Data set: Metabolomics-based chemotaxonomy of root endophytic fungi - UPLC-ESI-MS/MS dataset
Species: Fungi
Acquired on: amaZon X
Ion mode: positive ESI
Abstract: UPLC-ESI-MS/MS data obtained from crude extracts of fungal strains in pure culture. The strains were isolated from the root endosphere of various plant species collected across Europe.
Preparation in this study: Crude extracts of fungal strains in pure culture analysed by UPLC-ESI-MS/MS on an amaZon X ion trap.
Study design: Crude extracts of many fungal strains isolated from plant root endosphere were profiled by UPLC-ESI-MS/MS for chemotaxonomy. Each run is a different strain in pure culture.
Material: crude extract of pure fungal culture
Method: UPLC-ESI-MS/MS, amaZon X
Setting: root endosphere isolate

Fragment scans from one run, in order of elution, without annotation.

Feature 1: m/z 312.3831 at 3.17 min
106.9906,4 / 109.0672,5 / 117.0497,6 / 121.0356,5 / 136.1154,4 / 137.0357,4 / 145.0529,63 / 146.1183,5 / 175.0961,6 / 177.0366,100 / 178.0009,5 / 188.0274,41 / 188.9868,5 / 206.0400,8 / 236.0844,6 / 252.1395,4 / 256.0226,4 / 257.1257,7 / 261.1637,6 / 265.9599,7 / 283.1051,10 / 284.0554,5 / 285.0583,4 / 291.9994,6 / 293.1437,6 / 294.0233,12 / 295.0112,10 / 295.1512,5

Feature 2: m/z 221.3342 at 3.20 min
111.0809,42 / 121.9828,21 / 125.1230,25 / 130.9263,13 / 135.1155,20 / 160.1706,29 / 161.0764,34 / 162.1465,33 / 163.0521,20 / 165.0802,22 / 174.0838,63 / 175.1234,70 / 177.0332,9 / 179.0220,11 / 183.1470,21 / 186.0844,15 / 188.9907,15 / 191.2050,36 / 192.1168,12 / 193.0289,21 / 193.1826,12 / 194.9909,11 / 196.9280,10 / 201.0605,83 / 201.9920,100 / 202.1321,15 / 203.2445,10 / 210.0544,10

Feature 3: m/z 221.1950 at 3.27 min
105.1132,25 / 111.0139,22 / 123.1155,16 / 125.8971,9 / 148.8971,7 / 159.0919,100 / 160.0923,58 / 162.9683,14 / 175.0161,15 / 183.0219,23 / 191.0482,63 / 193.0534,7 / 196.9280,27 / 201.0684,83 / 201.9272,12 / 203.0164,36 / 204.0458,5 / 206.0837,5

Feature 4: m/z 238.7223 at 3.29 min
118.0490,5 / 153.0182,10 / 191.0788,9 / 192.9256,25 / 195.0598,14 / 197.0165,12 / 205.0282,4 / 211.0904,10 / 219.0272,100 / 220.0120,10 / 221.0707,49

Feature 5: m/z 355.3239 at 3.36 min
253.1832,5 / 255.1367,5 / 265.1584,7 / 267.1135,10 / 281.1602,6 / 295.1187,20 / 327.1446,100 / 328.1423,15 / 337.1005,8

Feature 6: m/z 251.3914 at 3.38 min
131.0361,11 / 148.9714,7 / 151.1987,7 / 153.1043,6 / 154.9901,5 / 159.0532,4 / 161.0501,6 / 173.0232,7 / 185.1026,12 / 187.0533,15 / 188.9760,9 / 204.9897,9 / 205.2194,11 / 205.9969,5 / 209.0879,4 / 215.0857,47 / 222.0006,5 / 231.0904,4 / 232.0665,32 / 233.0389,100 / 233.9794,10

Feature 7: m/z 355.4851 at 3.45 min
207.1024,6 / 210.8968,4 / 221.0082,4 / 225.1452,5 / 227.0204,7 / 239.0752,4 / 244.1024,6 / 251.9906,6 / 253.1303,11 / 265.0787,9 / 267.1310,11 / 273.0780,5 / 281.1450,6 / 286.0230,4 / 292.0815,6 / 295.1747,36 / 296.2055,4 / 309.0330,6 / 311.0400,5 / 321.1520,5 / 323.0072,5 / 327.1362,100 / 328.1584,25 / 331.1233,6 / 336.1102,13 / 337.1574,8 / 338.1559,19 / 339.0669,5

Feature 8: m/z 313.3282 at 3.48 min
109.0441,36 / 117.0556,47 / 131.1083,72 / 133.0759,36 / 139.1078,52 / 145.0756,47 / 176.1155,25 / 177.0264,31 / 187.9652,41 / 199.0219,44 / 201.0843,44 / 211.2091,25 / 236.0532,25 / 237.1648,33 / 250.9595,25 / 252.2099,42 / 267.9672,31 / 268.9280,33 / 284.0219,27 / 292.8967,45 / 293.9526,90 / 294.1490,68 / 294.9981,56 / 295.2156,25 / 296.1832,71 / 297.0777,100 / 297.9280,52 / 304.0190,29

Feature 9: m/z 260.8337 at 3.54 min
133.0529,20 / 136.0055,16 / 138.0530,11 / 139.1466,15 / 144.0529,15 / 147.0858,42 / 170.0534,14 / 174.0218,12 / 177.9283,10 / 184.9287,10 / 187.0473,16 / 197.0546,100 / 198.0785,26 / 203.0303,27 / 215.1514,31 / 217.0689,45 / 217.9953,13 / 221.1343,16 / 229.8656,11 / 231.0035,24 / 232.0760,29 / 234.0355,13 / 239.9618,14 / 241.1024,32 / 241.7848,11 / 242.0122,33 / 243.0192,63 / 244.1155,11

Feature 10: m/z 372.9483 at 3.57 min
111.0422,17 / 129.1341,28 / 147.0847,22 / 177.1528,13 / 218.1122,11 / 225.2279,11 / 230.1779,11 / 258.9925,49 / 277.8597,11 / 291.0100,10 / 308.7671,10 / 309.1662,14 / 314.0481,14 / 320.9902,10 / 326.0222,23 / 327.0593,13 / 336.1101,15 / 341.1426,24 / 344.1435,16 / 345.2014,48 / 346.0938,26 / 353.0942,29 / 353.7842,19 / 354.0170,48 / 354.1855,20 / 355.1282,100 / 356.0504,38 / 364.1047,11

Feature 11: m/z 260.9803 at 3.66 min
179.0079,5 / 187.0253,7 / 188.0531,5 / 193.0633,5 / 197.0417,100 / 197.9974,10 / 201.0602,5 / 202.1470,6 / 213.0221,4 / 214.9280,4 / 217.1494,5 / 231.9768,5 / 233.0210,13 / 241.0794,20 / 242.0046,9 / 242.2118,7 / 243.0398,11

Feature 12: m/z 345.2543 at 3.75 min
169.0676,17 / 313.0571,100 / 314.0542,16 / 327.1231,11

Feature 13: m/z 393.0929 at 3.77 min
149.0110,7 / 207.0568,5 / 211.0433,5 / 216.0119,31 / 217.0237,7 / 268.1408,14 / 300.0593,100 / 301.0533,13 / 333.0510,8 / 342.9928,10 / 344.0319,4 / 348.0159,5 / 361.0443,37 / 373.1611,6 / 374.1162,27 / 375.1313,47 / 376.1152,13

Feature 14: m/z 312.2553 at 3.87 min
117.0986,8 / 145.0466,66 / 146.0458,6 / 175.0344,4 / 177.0252,100 / 178.0957,7 / 188.0248,60

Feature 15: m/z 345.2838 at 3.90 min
168.9963,12 / 183.0818,8 / 201.1348,21 / 202.1369,8 / 219.1674,26 / 225.9644,7 / 238.1280,7 / 255.9736,7 / 269.8977,13 / 281.1050,8 / 284.0532,8 / 299.1000,7 / 300.0504,7 / 304.0286,10 / 307.0725,9 / 307.9570,11 / 309.0223,100 / 309.9230,9 / 310.2295,7 / 313.0550,74 / 314.0636,22 / 316.1331,10 / 317.0200,7 / 325.3521,7 / 326.1017,30 / 327.0553,57 / 327.2593,10 / 328.0897,25

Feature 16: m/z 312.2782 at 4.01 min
117.1126,13 / 133.1429,10 / 145.0528,100 / 146.0353,8 / 153.1553,6 / 160.1155,5 / 177.0198,86 / 178.0326,9 / 188.0072,85 / 195.0208,7 / 205.1041,7 / 209.1138,8 / 230.2424,6 / 232.9904,8 / 253.0419,27 / 257.2717,5 / 265.0531,8 / 267.0942,17 / 275.1469,6 / 276.8741,7 / 277.1218,7 / 279.1088,7 / 285.2414,9 / 291.9083,7 / 293.0956,19 / 294.1590,8 / 295.1661,28 / 295.9281,6

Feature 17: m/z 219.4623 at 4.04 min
107.0528,6 / 121.1371,12 / 145.1173,16 / 159.0547,20 / 161.0651,8 / 173.1109,13 / 175.1177,17 / 187.1469,6 / 191.0525,7 / 199.1954,6 / 201.1166,100

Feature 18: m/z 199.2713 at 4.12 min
109.1006,10 / 111.0668,19 / 119.0211,5 / 121.1168,5 / 122.1157,6 / 125.1111,100 / 138.8841,6 / 139.1599,11 / 140.9929,4 / 149.0419,76 / 153.0828,60 / 154.0819,17 / 155.1468,9 / 167.1083,13 / 169.0835,56 / 179.0708,44 / 180.0309,27 / 181.0491,7 / 194.2096,4

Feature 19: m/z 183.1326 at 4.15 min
109.0843,100 / 112.1421,7 / 119.0159,22 / 121.0201,10 / 123.0573,53 / 139.1641,32 / 141.9147,71 / 148.9899,90 / 162.0207,30 / 163.1456,19 / 178.9910,9

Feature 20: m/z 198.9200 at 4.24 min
107.0216,26 / 121.0448,21 / 123.0310,19 / 124.9904,34 / 135.0382,58 / 136.0841,16 / 137.1154,10 / 149.0204,5 / 151.1047,31 / 161.0443,31 / 167.0533,9 / 169.1275,13 / 179.1004,100 / 179.8345,23

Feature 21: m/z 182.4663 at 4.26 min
111.0176,8 / 120.0835,24 / 147.8966,44 / 152.9546,8 / 161.9904,27 / 162.8362,100

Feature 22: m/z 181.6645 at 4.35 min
112.1146,17 / 117.0178,12 / 162.0427,100 / 170.9282,47

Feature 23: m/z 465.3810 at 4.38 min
213.0291,22 / 243.0842,21 / 291.9919,21 / 293.0845,24 / 316.1833,23 / 335.3598,28 / 348.1138,28 / 382.9673,21 / 387.1255,30 / 387.9764,23 / 392.1069,20 / 405.9723,27 / 417.0811,34 / 419.2363,21 / 428.0444,69 / 429.0439,22 / 429.2544,21 / 430.0137,26 / 433.1555,39 / 436.9172,20 / 438.0283,32 / 438.3253,20 / 440.9365,36 / 446.0580,100 / 446.2764,44 / 447.1643,98 / 448.0744,94 / 449.1449,98

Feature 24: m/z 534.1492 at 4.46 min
277.0741,29 / 278.0643,13 / 279.0442,21 / 307.0306,5 / 402.1387,100 / 403.1491,23 / 442.0741,5 / 471.0920,5 / 515.1105,5 / 516.0488,7 / 517.1503,7

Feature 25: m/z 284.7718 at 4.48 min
139.0954,10 / 167.0911,11 / 169.1192,19 / 183.0632,100 / 195.0418,93 / 197.0539,45 / 205.1234,11 / 207.0927,33 / 219.0771,5 / 221.0643,11 / 223.0829,7 / 225.0895,97 / 239.0416,5 / 249.0753,7 / 265.0367,6 / 267.0640,77

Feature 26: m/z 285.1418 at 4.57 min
139.0428,26 / 167.0238,11 / 169.0652,24 / 183.0627,100 / 184.1518,7 / 185.0228,5 / 195.0427,71 / 196.0149,8 / 197.0700,32 / 205.1057,9 / 207.0675,21 / 208.0911,4 / 221.1720,7 / 223.0867,8 / 225.0647,74 / 226.1181,9 / 237.1406,6 / 239.0992,4 / 249.0118,7 / 253.0231,9 / 254.0709,4 / 265.0721,6 / 267.0647,41

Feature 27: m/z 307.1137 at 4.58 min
150.8998,6 / 172.9002,9 / 204.9799,73 / 206.0378,13 / 207.1314,7 / 217.0074,6 / 218.0682,10 / 222.0177,8 / 233.1321,7 / 234.0843,5 / 235.0112,100 / 245.0500,4 / 247.0152,4 / 257.0322,21 / 258.0629,5 / 261.9891,4 / 263.0097,12 / 264.0251,9 / 275.0214,97 / 276.0484,8 / 277.1426,10 / 278.2718,5 / 284.3052,7 / 286.1472,6 / 287.0334,11 / 287.1861,5 / 289.0418,12 / 296.0222,5

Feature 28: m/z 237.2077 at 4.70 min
119.0549,7 / 131.1469,5 / 133.1652,7 / 139.0865,4 / 141.0190,16 / 149.1703,7 / 159.1478,7 / 161.0875,8 / 175.0770,13 / 177.0492,12 / 181.0446,5 / 189.0970,17 / 191.1436,40 / 193.1223,8 / 195.1034,4 / 205.0731,27 / 209.0498,18 / 217.1006,60 / 219.0698,100

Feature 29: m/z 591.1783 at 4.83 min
291.0998,13 / 304.0321,10 / 321.1076,17 / 322.0669,13 / 323.0477,31 / 324.0661,6 / 324.9795,6 / 339.9983,11 / 341.0740,9 / 358.0074,7 / 417.1219,11 / 445.0874,11 / 452.1065,6 / 470.0745,19 / 471.1117,7 / 485.0262,9 / 510.1076,6 / 528.0532,100 / 529.0817,39 / 536.0795,30 / 537.0776,11 / 546.0753,55 / 546.9847,10 / 553.9878,19 / 555.0543,10 / 571.0917,11 / 572.0748,83 / 573.0741,49

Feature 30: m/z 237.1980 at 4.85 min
118.9340,5 / 119.1232,8 / 120.0529,8 / 121.1186,5 / 122.9412,4 / 141.0086,7 / 144.0530,6 / 145.1020,7 / 147.1079,5 / 163.1353,5 / 165.0699,10 / 175.1546,10 / 177.1073,17 / 178.0613,6 / 184.9905,4 / 187.1782,14 / 189.1572,8 / 191.0858,35 / 192.9813,19 / 201.0536,7 / 205.1309,7 / 207.1303,6 / 217.0778,28 / 218.2379,7 / 219.0290,100

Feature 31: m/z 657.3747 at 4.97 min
389.0948,5 / 485.8329,4 / 486.1314,12 / 486.9252,4 / 504.1388,5 / 548.1440,5 / 576.9809,4 / 593.0764,16 / 595.0543,5 / 621.1230,23 / 622.0558,14 / 638.1484,6 / 638.3241,5 / 639.1437,100 / 640.1140,27

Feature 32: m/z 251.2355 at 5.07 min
111.0707,5 / 139.0119,9 / 141.0638,14 / 175.1127,7 / 193.0983,5 / 205.1682,4 / 207.0409,10 / 209.0632,100 / 219.0695,10 / 221.1083,5 / 233.0705,22

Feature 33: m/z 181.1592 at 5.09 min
105.1082,30 / 107.1154,61 / 123.0840,13 / 139.0534,74 / 160.9366,100 / 161.0874,46 / 163.1474,22

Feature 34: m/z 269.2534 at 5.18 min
111.1168,11 / 131.0889,7 / 133.1054,5 / 139.0891,9 / 141.0552,40 / 147.0822,5 / 165.0843,19 / 173.0834,5 / 174.1347,4 / 175.1257,11 / 177.0795,6 / 179.1011,10 / 181.0558,11 / 191.1184,5 / 193.1045,5 / 195.0880,8 / 201.0785,6 / 205.1402,9 / 207.0620,65 / 208.0914,5 / 209.1200,63 / 210.1219,6 / 219.0714,26 / 225.0660,44 / 226.0938,5 / 233.0874,46 / 251.0871,100 / 252.0370,8

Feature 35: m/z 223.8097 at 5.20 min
145.0674,7 / 147.0458,16 / 177.0679,9 / 179.1018,31 / 180.1138,7 / 181.0608,9 / 191.0037,20 / 191.9559,6 / 205.0360,100 / 206.0377,12

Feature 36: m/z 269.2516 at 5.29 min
131.0710,5 / 139.0809,10 / 141.0789,26 / 157.0764,5 / 163.0213,5 / 165.1134,18 / 173.1297,8 / 174.1707,4 / 175.0995,10 / 177.0670,9 / 179.1628,8 / 181.0778,5 / 191.0701,8 / 195.0491,4 / 205.1121,15 / 207.0392,56 / 207.9862,4 / 209.0643,67 / 219.0992,19 / 225.0491,39 / 233.0898,28 / 249.0670,15 / 251.0591,100 / 252.1357,10

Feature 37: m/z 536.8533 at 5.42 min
207.0840,4 / 251.1110,8 / 267.0883,24 / 268.1402,5 / 269.1039,100 / 270.1127,12

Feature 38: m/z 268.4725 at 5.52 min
111.1456,7 / 139.1109,21 / 141.0461,11 / 165.0660,7 / 167.0541,26 / 175.0816,4 / 179.1245,5 / 181.0549,4 / 191.1264,4 / 195.0562,17 / 205.0605,4 / 207.0744,51 / 209.0889,29 / 219.0541,7 / 223.0511,6 / 224.0515,15 / 225.0781,100 / 226.1017,10 / 233.0759,12 / 237.0954,5 / 249.1017,8 / 251.0777,35

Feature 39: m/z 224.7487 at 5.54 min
137.0080,5 / 139.1099,10 / 145.0055,7 / 147.1123,15 / 149.1604,5 / 165.0229,8 / 173.0185,6 / 175.0620,4 / 177.1348,8 / 178.0042,6 / 179.1128,34 / 181.0275,47 / 191.0351,27 / 205.0765,100 / 206.0812,20 / 207.0560,40 / 207.9907,7

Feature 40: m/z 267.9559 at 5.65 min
127.0505,9 / 139.0507,44 / 141.0917,15 / 145.1050,8 / 167.0128,25 / 177.1020,8 / 179.1387,8 / 181.0805,24 / 183.0898,38 / 193.0800,12 / 195.0461,24 / 204.1310,15 / 205.0543,18 / 207.0576,59 / 208.0060,7 / 209.0329,14 / 218.9904,8 / 221.0900,36 / 223.0808,12 / 224.0584,18 / 225.0722,100 / 226.0586,11 / 231.1143,8 / 237.1349,24 / 248.0778,15 / 249.0451,44 / 249.2251,9 / 251.0929,29

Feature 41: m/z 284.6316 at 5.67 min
139.0982,19 / 141.0182,14 / 163.1533,9 / 165.0408,12 / 167.0796,9 / 179.0110,18 / 181.0097,10 / 183.0427,13 / 197.0667,16 / 207.0776,33 / 209.0895,23 / 211.0817,14 / 219.0495,16 / 221.0588,47 / 223.0657,61 / 225.0890,15 / 227.0704,11 / 233.0203,9 / 235.0770,9 / 237.0614,13 / 248.2449,12 / 250.0632,9 / 250.9881,10 / 255.0921,7 / 265.1139,100 / 266.1337,17 / 267.0648,57 / 273.1156,8

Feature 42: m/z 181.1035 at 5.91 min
119.0772,55 / 133.1137,61 / 134.9907,100 / 150.9903,86

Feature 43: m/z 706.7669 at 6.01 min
398.3159,47 / 399.2923,10 / 560.3260,100 / 561.3140,42 / 562.2620,5

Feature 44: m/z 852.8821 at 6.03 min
398.3225,19 / 399.3036,7 / 585.1323,4 / 587.0271,6 / 706.4205,100 / 707.3815,42 / 708.3942,9 / 834.1848,4

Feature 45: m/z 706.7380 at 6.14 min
398.2990,29 / 399.3311,7 / 400.1773,7 / 413.9675,5 / 440.1375,5 / 441.1357,5 / 442.9864,6 / 455.1491,13 / 455.9769,7 / 457.1038,10 / 537.9099,6 / 542.9440,5 / 560.3292,100 / 561.3356,41 / 575.0763,6 / 581.1129,5 / 582.1304,10 / 622.1782,6 / 658.0687,5 / 669.2878,6 / 670.2622,5 / 687.1996,5 / 688.2404,14 / 688.4523,9 / 689.1343,5 / 689.3797,14 / 690.3379,5 / 697.9906,6

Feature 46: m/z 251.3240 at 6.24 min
130.9404,5 / 135.1367,6 / 139.0560,100 / 141.1123,4 / 146.9788,5 / 149.1231,15 / 157.0244,5 / 159.0895,7 / 161.0214,18 / 163.1267,10 / 167.0361,89 / 168.0736,84 / 169.0651,6 / 173.0458,14 / 176.8345,5 / 177.1217,15 / 178.2059,4 / 181.1198,5 / 188.9927,6 / 191.0347,15 / 193.0299,14 / 195.0548,5 / 200.9088,6 / 205.0740,19 / 208.1079,7 / 209.0982,86 / 219.0391,10 / 233.0763,44

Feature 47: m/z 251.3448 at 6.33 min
111.0875,18 / 139.0611,100 / 145.0807,16 / 147.1533,10 / 149.0647,11 / 159.0346,8 / 161.1255,15 / 163.0783,13 / 167.0274,82 / 168.0770,59 / 173.0334,30 / 175.0799,15 / 177.1395,18 / 181.0442,9 / 189.1248,18 / 190.0255,12 / 191.0354,26 / 193.0456,26 / 195.0502,10 / 203.0872,18 / 205.1012,55 / 207.0724,21 / 208.0561,21 / 209.0776,87 / 219.0571,12 / 221.1125,14 / 231.0140,27 / 233.1072,67

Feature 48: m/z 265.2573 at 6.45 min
139.0440,11 / 175.1072,5 / 177.0846,4 / 203.0575,100 / 204.1011,7 / 219.1010,8 / 247.0720,79 / 248.0757,5

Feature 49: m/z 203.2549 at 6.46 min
105.1227,23 / 109.1242,39 / 119.1049,41 / 121.0962,25 / 123.1204,60 / 124.1397,5 / 133.0952,27 / 147.1082,100 / 159.0403,5 / 160.1596,4 / 161.0830,44 / 173.1713,4 / 175.1434,9

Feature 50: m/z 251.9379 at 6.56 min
139.0860,18 / 141.0889,27 / 147.1079,5 / 165.1137,4 / 167.0641,6 / 168.0889,5 / 173.0859,4 / 175.0913,11 / 177.0923,8 / 181.0992,42 / 191.1084,9 / 201.0307,5 / 205.0560,100 / 206.0479,10 / 207.0541,20 / 208.1183,6 / 209.0785,78 / 210.0545,11 / 219.0200,10 / 223.0354,4 / 233.0861,46 / 234.0896,6

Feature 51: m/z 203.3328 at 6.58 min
105.0540,27 / 119.0487,63 / 121.0679,22 / 123.1109,43 / 131.0526,5 / 133.1049,73 / 145.0760,15 / 147.1371,100 / 154.9897,4 / 157.0495,5 / 158.0222,5 / 159.1372,9 / 161.1545,33 / 173.0673,22 / 174.0219,5 / 175.1309,9
